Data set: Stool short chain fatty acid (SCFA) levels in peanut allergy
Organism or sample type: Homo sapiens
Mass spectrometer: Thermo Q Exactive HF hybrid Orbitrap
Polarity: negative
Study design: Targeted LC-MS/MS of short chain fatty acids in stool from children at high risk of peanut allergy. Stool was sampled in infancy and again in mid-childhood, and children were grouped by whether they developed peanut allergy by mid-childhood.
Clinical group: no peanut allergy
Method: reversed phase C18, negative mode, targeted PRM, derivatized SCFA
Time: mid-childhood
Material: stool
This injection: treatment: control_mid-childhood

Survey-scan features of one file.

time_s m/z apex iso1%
485 229.0102 1.8e4 -
486 170.9866 1.2e4 -
486 228.9082 1.1e4 -
486 153.8678 1.1e4 -
486 192.8901 1.0e4 -
486 413.0261 8.8e3 -
486 180.8124 7.0e3 -
486 155.8734 1.7e4 -
486 224.9960 1.4e4 -
486 362.8761 1.3e4 -
486 186.9290 1.3e4 -
486 373.0114 8.1e3 -
486 209.9210 1.8e4 -
486 229.8740 1.4e4 -
486 250.8878 1.3e4 -
486 318.9795 1.3e4 -
486 166.9262 9.2e3 -
486 221.8429 8.6e3 -
487 199.8993 1.6e4 -
487 350.0132 1.4e4 -
487 308.1257 1.4e4 -
487 254.8924 1.2e4 -
487 248.0680 8.8e3 -
487 330.8998 7.5e3 -
487 262.8514 7.2e3 -
487 339.9843 6.7e3 -
487 154.8977 5.7e3 -
487 170.8326 1.8e4 -
487 251.8638 1.3e4 -
487 253.8609 1.2e4 -
487 331.0227 1.1e4 -
487 219.8455 1.1e4 -
487 224.9217 8.3e3 -
487 399.9205 7.8e3 -
487 356.8314 7.6e3 -
487 350.8590 6.9e3 -
487 337.0134 6.8e3 -
487 173.8286 1.9e4 -
487 329.9556 1.6e4 -
487 202.9863 1.3e4 -
487 168.8356 1.2e4 -
487 164.8969 9.8e3 -
487 171.9464 7.6e3 -
487 264.9876 6.8e3 -
487 166.0140 2.0e4 -
487 259.8166 1.7e4 -
487 219.8628 1.6e4 -
487 420.8421 1.3e4 -
487 203.8441 1.3e4 -
487 160.8414 1.2e4 -
487 218.9884 1.0e4 -
487 159.9384 9.8e3 -
487 176.9516 9.3e3 -
487 172.8297 8.7e3 -
487 269.8454 7.2e3 -
487 281.0257 6.6e3 -
488 273.9188 1.8e4 -
488 213.1042 1.4e4 -
488 293.8852 1.2e4 -
488 326.9891 9.9e3 -
488 417.0010 9.3e3 -
488 228.9025 9.0e3 -
488 196.9216 1.6e4 -
488 209.9212 1.6e4 -
488 265.8902 1.2e4 -
488 186.8876 8.4e3 -
488 272.8994 1.1e4 -
488 219.0450 9.2e3 -
488 223.0003 8.2e3 -
488 275.9064 7.9e3 -
488 202.9935 7.8e3 -
488 296.8907 7.0e3 -
489 265.1093 2.2e4 -
489 302.9915 1.6e4 -
489 264.0629 1.2e4 -
489 427.9892 1.1e4 -
489 467.2870 1.1e4 -
489 166.9073 2.0e4 -
489 267.0102 1.8e4 -
489 228.1256 1.7e4 -
489 290.0372 1.6e4 -
489 300.9026 1.4e4 -
489 319.0227 1.3e4 -
489 274.9964 2.0e4 -
489 200.9978 1.7e4 -
489 184.8893 1.5e4 -
489 250.9950 1.4e4 -
489 395.0204 1.3e4 -
489 154.9275 1.1e4 -
489 152.9961 1.0e4 -
489 302.8995 7.5e3 -
489 181.0099 7.5e3 -
489 152.0458 2.1e4 -
489 242.9898 1.8e4 -
489 281.0058 1.5e4 -
489 170.9868 1.3e4 -
489 237.9243 1.1e4 -
489 309.8569 1.0e4 -
490 303.0078 2.1e4 -
490 289.0321 2.1e4 -
490 162.0190 2.0e4 -
490 221.9035 1.8e4 -
490 385.1226 1.2e4 -
490 218.9888 2.0e4 -
490 223.0737 1.8e4 -
490 417.1289 1.2e4 -
490 334.0257 2.4e4 -
490 371.1068 2.1e4 -
490 263.0057 1.9e4 -
490 328.9043 1.9e4 -
490 190.9469 1.7e4 -
490 317.0234 1.7e4 -
490 399.0104 1.6e4 -
490 190.9931 1.5e4 -
490 325.0326 1.5e4 -
490 203.0135 1.4e4 -
490 159.9811 1.3e4 -
490 198.9997 2.4e4 -
490 301.1236 2.4e4 -
490 403.1133 2.2e4 -
490 305.0338 2.2e4 -
490 263.1573 2.0e4 -
490 235.9904 1.9e4 -
490 353.1301 1.8e4 -
490 178.0505 1.7e4 -
490 400.0148 1.4e4 -
490 187.0183 1.3e4 -
491 452.9237 2.2e4 -
491 486.1777 2.1e4 -
491 285.0009 2.1e4 -
491 294.9537 1.9e4 -
491 299.9195 1.9e4 -
491 282.9500 1.8e4 -
491 436.0224 1.5e4 -
491 443.8662 1.1e4 -
492 204.9892 2.0e4 -
492 272.1104 2.0e4 -
492 279.9551 1.8e4 -
492 235.8617 1.8e4 -
492 188.8873 1.3e4 -
492 155.8734 1.2e4 -
492 192.9891 2.4e4 -
492 239.0150 2.2e4 -
492 251.0152 1.9e4 -
492 288.9926 1.6e4 -
492 168.9888 2.1e4 -
492 267.0102 2.0e4 -
492 214.9947 1.7e4 -
492 187.8884 1.6e4 -
492 362.8763 1.6e4 -
493 165.0187 2.0e4 -
493 459.1475 1.9e4 -
493 240.9289 1.7e4 -
493 218.9887 1.4e4 -
493 168.0297 1.1e4 -
493 234.7616 2.0e4 -
493 241.8922 1.8e4 -
493 375.8786 1.2e4 -
493 180.8126 8.6e3 -
493 243.0074 6.5e3 -
493 188.9328 1.1e4 -
493 174.9972 1.0e4 -
493 208.9840 9.8e3 -
493 174.9146 8.5e3 -
493 201.0542 8.0e3 -
493 198.9225 1.4e4 -
493 357.0848 1.4e4 -
493 229.8744 1.2e4 -
493 396.8919 1.0e4 -
493 494.1207 9.1e3 -
493 272.8994 8.9e3 -
493 164.0347 8.7e3 -
493 189.1129 8.7e3 -
493 164.8949 8.5e3 -
493 329.9556 7.7e3 -
494 197.0757 2.4e4 -
494 257.0257 1.1e4 -
494 189.8704 8.5e3 -
494 177.0400 8.2e3 -
494 207.8781 5.9e3 -
494 273.9189 1.9e4 -
494 209.9210 1.4e4 -
494 153.9325 1.3e4 -
494 164.8969 1.2e4 -
494 294.1102 1.1e4 -
494 176.9516 8.4e3 -
494 173.0814 8.1e3 -
494 325.9017 6.9e3 -
494 283.9474 9.2e3 -
494 211.9182 8.0e3 -
495 219.8454 1.4e4 -
495 247.9240 1.0e4 -
495 184.8950 7.6e3 -
495 195.9242 5.6e3 -
495 160.8414 1.3e4 -
495 292.0113 7.3e3 -
495 175.9682 6.4e3 -
495 259.8166 2.4e4 -
495 315.8338 1.1e4 -
495 200.9193 6.9e3 -
495 433.8723 6.0e3 -
495 409.0147 5.6e3 -
495 322.1605 1.8e4 -
495 187.8732 1.3e4 -
495 265.0310 5.6e3 -
495 194.8554 5.5e3 -
496 445.1122 1.8e4 -
496 235.9906 1.6e4 -
496 311.8340 8.3e3 -
496 207.9841 6.2e3 -
496 295.0215 5.9e3 -
496 209.9211 1.7e4 -
496 154.9275 1.1e4 -
496 271.0415 7.6e3 -
496 309.8706 6.9e3 -
496 242.8749 5.8e3 -
496 155.9308 5.7e3 -
496 254.8925 1.2e4 -
496 170.9866 8.4e3 -
496 177.8443 5.4e3 -
496 253.0308 6.3e3 -
496 298.8878 6.1e3 -
496 463.0234 5.4e3 -
497 152.9777 5.9e3 -
497 293.8854 1.4e4 -
497 307.8755 5.9e3 -
497 236.9793 1.8e4 -
497 227.9668 7.2e3 -
497 311.8755 5.7e3 -
498 363.0432 8.3e3 -
498 201.9322 8.3e3 -
498 211.9924 6.4e3 -
498 361.0138 6.1e3 -
498 427.0419 5.6e3 -
498 346.9978 5.4e3 -
498 299.0269 1.4e4 -
498 399.9207 7.3e3 -
498 182.8996 2.1e4 -
498 221.8425 8.2e3 -
498 174.9970 6.8e3 -
498 207.0049 6.4e3 -
498 256.8467 6.1e3 -
498 249.0194 6.0e3 -
499 170.9858 1.0e4 -
499 161.8934 8.9e3 -
499 264.9877 6.0e3 -
499 158.0816 5.4e3 -
499 248.0680 1.1e4 -
499 294.1102 1.5e4 -
499 307.1417 1.2e4 -
499 229.9373 5.4e3 -
499 251.8639 1.8e4 -
499 253.8610 1.8e4 -
499 217.8839 5.8e3 -
499 233.9106 5.7e3 -
500 165.8938 2.5e4 -
500 224.9958 1.4e4 -
500 311.0166 5.9e3 -
500 199.8047 1.4e4 -
500 203.8442 1.3e4 -
500 308.9167 9.9e3 -
500 192.8901 7.9e3 -
500 256.9858 7.0e3 -
500 179.0345 6.5e3 -
500 226.9001 6.5e3 -
500 265.0310 5.7e3 -
500 255.8580 7.3e3 -
500 194.8554 6.5e3 -
500 235.0036 5.8e3 -
500 170.8327 2.4e4 -
500 156.8941 1.1e4 -
500 321.9042 7.9e3 -
500 234.1583 7.4e3 -
500 318.8755 5.6e3 -
501 339.9089 8.8e3 -
501 155.8649 8.5e3 -
501 385.9767 1.7e4 -
501 154.8978 6.2e3 -
501 213.1131 5.6e3 -
501 230.9000 5.4e3 -
501 190.9932 7.8e3 -
501 463.0233 5.4e3 -
501 154.9899 7.0e3 -
501 403.8792 7.0e3 -
501 405.0178 6.4e3 -
501 288.9371 5.9e3 -
501 257.0021 5.8e3 -
502 174.9968 7.2e3 -
502 297.0372 7.2e3 -
502 207.9842 5.9e3 -
502 189.8887 7.2e3 -
502 292.0067 6.8e3 -
502 208.0726 6.6e3 -
502 298.8879 5.4e3 -
502 323.9098 5.5e3 -
503 379.1940 1.0e4 -
503 247.0201 6.2e3 -
503 207.0249 5.8e3 -
503 185.0815 5.7e3 -
503 154.0139 5.4e3 -
503 352.1751 1.7e4 -
503 209.9211 1.6e4 -
503 225.9157 9.6e3 -
503 318.8755 5.9e3 -
503 168.8357 1.6e4 -
503 315.1919 1.2e4 -
503 433.8724 5.4e3 -
503 186.9984 5.3e3 -
503 239.0926 1.9e4 -
503 207.8777 5.9e3 -
504 215.8867 9.0e3 -
504 304.9179 8.5e3 -
504 286.9129 6.3e3 -
504 226.9180 9.7e3 -
504 199.0022 9.0e3 -
504 212.9108 8.1e3 -
504 322.1606 1.4e4 -
504 338.1001 1.0e4 -
504 231.0084 6.4e3 -
504 310.9968 5.9e3 -
504 436.8780 5.8e3 -
505 201.1131 1.4e4 -
505 172.8297 1.2e4 -
505 242.8749 6.4e3 -
505 342.8255 5.4e3 -
505 177.8650 7.9e3 -
505 229.9374 6.4e3 -
505 259.9341 8.3e3 -
505 363.0093 5.9e3 -
505 164.0347 5.5e3 -
505 453.0942 9.1e3 -
505 174.8286 6.0e3 -
506 343.9067 7.4e3 -
506 185.0064 7.0e3 -
506 479.2661 9.3e3 -
506 388.1715 1.3e4 -
506 208.9841 6.6e3 -
506 405.0181 6.3e3 -
506 401.0062 6.0e3 -
506 311.8755 5.5e3 -
506 253.0309 5.4e3 -
506 231.0086 5.8e3 -
506 467.2872 5.8e3 -
507 209.9211 1.6e4 -
507 235.9898 1.6e4 -
507 174.9973 6.8e3 -
507 207.9841 5.6e3 -
507 208.0726 8.2e3 -
507 353.0048 8.1e3 -
507 223.2015 1.3e4 -
507 182.9769 5.9e3 -
508 450.1681 2.0e4 28
508 267.9092 9.6e3 -
508 234.0523 8.8e3 -
508 496.1738 6.7e3 -
508 329.0073 6.0e3 -
508 173.9441 5.6e3 -
508 195.9243 5.5e3 -
508 300.0996 1.4e4 -
508 164.0459 9.3e3 -
508 170.9867 7.9e3 -
508 326.9043 6.0e3 -
508 159.9385 1.2e4 -
508 346.1051 1.2e4 -
508 247.0202 6.7e3 -
508 190.9934 9.4e3 -
508 265.8869 7.5e3 -
508 261.0170 7.4e3 -
508 229.0509 7.2e3 -
508 259.8564 5.6e3 -
509 289.9373 7.0e3 -
509 379.0043 6.8e3 -
509 321.9122 6.1e3 -
509 154.8978 6.0e3 -
509 307.8755 7.6e3 -
509 324.8594 6.5e3 -
509 170.9867 9.1e3 -
509 310.1607 8.7e3 -
509 230.9000 6.7e3 -
509 207.9843 5.6e3 -
510 174.9971 6.8e3 -
510 164.0347 6.5e3 -
510 307.1418 1.7e4 -
510 309.8570 1.1e4 -
510 185.0063 6.4e3 -
510 427.0418 5.9e3 -
510 235.0037 5.9e3 -
510 185.0274 5.7e3 -
510 159.0656 5.5e3 -
510 295.0215 5.4e3 -
510 152.9777 5.3e3 -
510 171.9465 5.9e3 -
510 202.9935 5.5e3 -
510 294.1102 2.1e4 -
510 153.8679 1.2e4 -
510 361.8730 1.2e4 -
510 207.8780 5.9e3 -
511 229.9374 6.9e3 -
511 271.0416 6.6e3 -
511 183.0069 6.0e3 -
